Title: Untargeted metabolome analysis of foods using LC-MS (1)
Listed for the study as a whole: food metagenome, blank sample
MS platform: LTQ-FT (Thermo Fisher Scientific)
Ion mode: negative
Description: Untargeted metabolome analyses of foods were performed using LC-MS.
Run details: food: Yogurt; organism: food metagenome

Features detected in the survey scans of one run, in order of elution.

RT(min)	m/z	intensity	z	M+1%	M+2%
35.36	1217.154	3.8e4	2	122	-
35.36	1182.496	3.7e4	1	58	18
35.36	1301.697	2.5e4	2	147	-
35.36	1194.152	2.2e4	2	154	-
35.36	1028.488	1.5e4	1	63	-
35.36	1146.519	1.2e4	1	67	-
35.36	630.346	6.5e3	-	-	-
35.41	1324.701	3.1e4	2	168	-
35.41	513.760	2.3e4	-	-	-
35.41	1082.446	1.2e4	1	58	-
35.41	1134.591	1.1e4	2	97	-
35.41	757.319	8.9e3	1	36	-
35.41	1066.482	8.8e3	1	42	-
35.45	455.097	1.8e4	1	18	-
35.45	1214.274	8.6e3	3	186	-
35.49	889.399	2.6e4	2	107	-
35.49	1124.482	1.5e4	2	99	-
35.49	1370.183	1.3e4	2	162	-
35.49	1336.725	1.2e4	1	87	-
35.49	987.540	6.9e3	1	48	-
35.53	1476.748	1.5e4	2	170	-
35.53	896.340	1.3e4	1	46	-
35.53	1241.148	1.1e4	2	122	-
35.53	1019.938	9.1e3	2	98	-
35.53	1357.330	7.6e3	-	-	-
35.53	1357.663	7.5e3	-	-	-
35.53	1443.700	7.0e3	2	121	-
35.53	1349.320	6.8e3	-	-	-
35.57	687.346	1.3e4	1	40	-
35.57	497.177	1.2e4	-	-	-
35.61	810.905	3.2e4	2	71	-
35.61	787.902	2.8e4	2	89	-
35.61	688.315	1.2e4	1	37	-
35.61	748.382	7.5e3	2	48	-
35.61	920.939	6.9e3	-	-	-
35.64	660.383	3.2e4	1	25	-
35.64	829.456	2.8e4	1	44	-
35.64	690.530	1.5e4	-	-	-
35.64	613.806	1.4e4	-	-	-
35.64	552.426	8.9e3	-	-	-
